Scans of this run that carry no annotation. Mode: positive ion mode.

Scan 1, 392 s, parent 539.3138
483.2455:100 146.9817:56 337.2715:39 184.0731:36 484.2471:19 359.2528:17 164.9908:16 539.3100:12 478.7228:12 104.1045:7

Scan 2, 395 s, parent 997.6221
520.3401:100 521.3452:53 542.3246:44 522.3425:36 104.1062:19 184.0747:19 500.2701:12 417.2286:11 502.4402:10 523.1912:10

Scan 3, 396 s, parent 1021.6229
520.3408:100 521.3389:65 542.3263:61 543.3223:18 544.3327:15 522.3506:14 144.1821:11 253.9544:11 359.0910:11 543.4350:11

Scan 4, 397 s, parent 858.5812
542.3209:100 543.3220:36 483.2484:34 484.2476:27 566.3239:21 104.1065:10 521.4100:10 306.6872:10 812.2225:9 95.9811:9

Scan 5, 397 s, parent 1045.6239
520.3400:100 542.3197:56 543.3165:30 521.3401:29 544.3447:29 996.5469:18 104.1065:17 545.3396:17 590.3168:17 1041.7113:17

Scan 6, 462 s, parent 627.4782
325.2345:100 326.2353:29 323.2583:21 255.1528:7 317.1664:7 322.2455:6 570.1403:6 191.1486:6 263.1914:6 398.1793:6

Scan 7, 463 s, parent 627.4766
325.2348:100 323.2544:23 162.8829:14 326.2386:12 324.2592:11 186.1550:10 149.1384:10 242.2849:10 231.0896:10 323.2939:10

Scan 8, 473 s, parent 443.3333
443.3351:100 136.0715:13 118.0841:12 121.1058:12 159.1146:11 114.0899:11 403.8638:11 88.9949:10 270.1837:9 215.1267:9

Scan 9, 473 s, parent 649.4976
321.2393:100 322.2412:29 351.2496:26 319.2219:11 184.0737:11 321.1835:9 322.1776:8 318.2258:6 319.2839:6 326.1108:6

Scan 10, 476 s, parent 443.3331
443.3336:100 126.0913:13 327.1132:12 137.0938:10 312.2682:9 155.0077:9 338.2913:8 217.0320:8 215.1385:7 269.0870:7

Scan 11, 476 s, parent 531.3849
531.3895:100 396.1947:18 334.7905:17 312.2612:15 164.0316:14 279.1244:14 246.1400:13 265.1106:12 164.9162:12 179.0717:12

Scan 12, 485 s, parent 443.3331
443.3351:100 149.1361:14 388.3092:13 167.0650:11 377.2585:10 177.0876:9 353.2198:9 349.2820:9 223.2047:9 398.3621:9

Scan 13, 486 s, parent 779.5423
401.2648:100 402.2685:37 427.2786:17 401.3174:13 421.2326:10 739.0712:10 393.2244:9 430.2213:8 286.1222:7 426.2575:7

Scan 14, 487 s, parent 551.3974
374.2562:100 374.7547:31 197.1178:22 377.2653:20 206.1194:12 181.1554:11 319.1899:10 375.2876:10 394.7836:10 222.0894:10

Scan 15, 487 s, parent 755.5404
401.2664:100 184.0751:36 402.2668:25 377.2650:21 378.2679:14 135.0105:10 243.1367:9 339.2757:7 121.1015:7 136.1227:5

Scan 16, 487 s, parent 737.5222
378.2666:100 411.2017:79 263.2373:69 383.2435:68 379.2722:67 377.2647:65 383.7465:48 380.2748:41 245.2261:38 386.2546:34

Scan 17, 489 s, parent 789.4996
377.2662:100 435.2240:79 378.2721:49 184.0749:48 437.2164:42 80.9480:40 437.2051:39 436.2246:33 341.1821:24 393.2287:23

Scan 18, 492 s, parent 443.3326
443.3327:100 165.0543:13 123.0387:12 327.2826:12 354.2668:11 130.1640:11 287.1521:11 327.9590:11 119.0128:11 96.0747:10

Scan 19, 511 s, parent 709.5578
353.2657:100 379.2810:85 380.2824:20 354.2681:20 381.2884:4

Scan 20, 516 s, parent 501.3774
501.3764:100 142.9474:29 483.6638:17 398.1438:16 157.0104:15 481.1707:15 203.1009:14 177.0664:14 218.1022:13 366.1236:13

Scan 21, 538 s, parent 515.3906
515.3901:100 119.0798:17 481.0221:16 176.0625:16 378.3031:14 413.8113:14 387.2518:14 471.2972:13 454.1088:13 369.2336:13

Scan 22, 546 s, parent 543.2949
543.2936:100 132.1057:18 284.0213:17 540.5194:17 106.0885:16 343.2233:16 85.1042:15 423.3406:15 197.0811:14 171.1988:14

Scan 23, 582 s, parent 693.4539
693.4537:100 505.3493:20 437.2140:13 506.3532:12 483.3691:8 211.0948:7 691.4523:5 611.8873:5 691.5140:5 172.1102:4

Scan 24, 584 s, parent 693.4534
693.4551:100 505.3474:16 506.3542:12 438.2199:11 691.4496:9 421.2442:8 645.4113:8 115.0750:8 437.2120:8 211.0972:7

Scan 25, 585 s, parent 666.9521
200.1184:100 87.0417:61 229.1418:57 666.9557:51 664.4434:50 258.1598:49 261.1714:49 664.5341:46 203.1254:45 244.1602:36

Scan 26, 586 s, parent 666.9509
203.1240:100 607.3835:95 229.1473:79 609.3874:71 87.0431:66 146.1601:65 665.4413:65 200.1198:63 362.9997:59 640.9048:56

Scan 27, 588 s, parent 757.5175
184.0729:100 117.0930:34 215.1404:34 233.1736:24 757.5168:24 302.2025:19 159.1197:18 258.1687:18 244.1659:17 371.2496:16

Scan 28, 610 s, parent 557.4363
557.4362:100 349.2225:8 191.1130:7 255.2102:7 123.0475:7 133.1037:7 181.8704:7 191.8970:7 211.9491:7 278.3347:7

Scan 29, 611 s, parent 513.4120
513.4110:100 395.1831:14 255.1026:12 308.8114:12 507.8376:11 187.0895:10 416.2259:10 235.1082:10 107.9599:10 473.2821:10

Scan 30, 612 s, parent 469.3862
469.3845:100 189.1617:13 184.8868:12 82.9433:11 163.1446:11 254.2461:11 295.1229:9 328.9212:9 350.6733:9 239.1058:8

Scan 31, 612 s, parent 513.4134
513.4101:100 336.8001:11 212.2012:10 95.0837:10 275.2165:9 381.7918:9 447.9759:9 506.5752:9 469.3163:9 495.0449:8

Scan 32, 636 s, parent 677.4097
677.4099:100 675.4427:24 194.1284:15 387.1192:15 80.9475:15 218.9809:15 652.4536:14 87.0443:14 343.7683:14 300.0845:13

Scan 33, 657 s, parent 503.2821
503.2820:100 501.4268:41 501.3419:35 457.2735:23 500.3527:22 277.1190:17 191.0252:15 207.1323:14 263.1627:14 123.0453:14

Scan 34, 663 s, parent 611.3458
313.1799:100 553.3907:32 554.3709:26 87.0462:25 282.2786:24 90.9750:18 566.4779:16 553.4763:14 568.2250:13 318.0064:13

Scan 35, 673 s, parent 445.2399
445.2373:100 399.2359:45 443.3396:27 150.0988:22 184.8946:20 215.0684:19 284.8120:19 213.0065:18 301.1389:18 297.0103:18

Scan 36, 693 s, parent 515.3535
515.3524:100 469.3127:17 244.1388:16 132.9819:14 312.0190:13 287.1587:13 185.0123:13 318.1976:13 512.1959:12 227.0252:12

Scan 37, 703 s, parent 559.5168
559.5173:100 236.9870:34 515.3153:32 513.3456:28 326.8234:23 164.1189:22 226.9512:22 184.7859:22 511.3659:22 556.4235:21

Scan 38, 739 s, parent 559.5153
559.5192:100 515.3124:56 216.9229:51 135.0059:32 148.0940:29 158.9683:29 352.8275:27 184.8889:26 236.9065:26 365.0898:26

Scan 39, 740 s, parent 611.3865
609.4137:100 611.3879:21 158.9610:17 309.3179:16 179.9988:14 216.9237:13 226.9505:12 308.0152:12 308.9404:12 356.1363:12

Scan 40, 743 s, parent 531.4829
531.4843:100 305.1117:13 256.9624:12 162.0490:12 80.9492:11 247.1105:11 336.8080:11 219.1335:11 226.9491:11 134.0181:10

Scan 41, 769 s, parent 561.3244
559.3810:100 561.3246:57 559.5203:53 226.9926:18 516.3350:18 515.3277:16 108.9453:16 94.9364:15 559.6248:15 109.1031:14

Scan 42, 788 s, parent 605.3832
537.3950:100 538.3994:45 603.4036:40 540.3945:17 539.3870:15 118.9738:14 211.1367:14 143.0148:13 527.3917:13 176.1340:12

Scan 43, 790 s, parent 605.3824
537.3940:100 538.4034:27 603.4033:15 539.4081:15 158.9343:12 210.0636:9 133.0900:8 546.5209:8 90.0521:7 200.9573:7

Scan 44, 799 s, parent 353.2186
148.0858:100 230.1377:78 149.0892:23 234.9314:15 196.8858:13 231.1534:13 121.0776:12 124.0850:12 228.1440:12 192.1148:11

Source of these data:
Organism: Mus musculus
Instrument: maXis
Study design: Metabolomes of organs from germ-free and specific pathogen free female mice were profiled to see how the microbiota shapes the chemistry of many body sites. Tissues were extracted with ethanol-water or methanol-water, with blanks and pooled mixes included.
Genotype: specific pathogen free
Health: healthy
Extract: ethanol-water (9:1)
Method: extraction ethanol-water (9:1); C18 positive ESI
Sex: female
Dataset: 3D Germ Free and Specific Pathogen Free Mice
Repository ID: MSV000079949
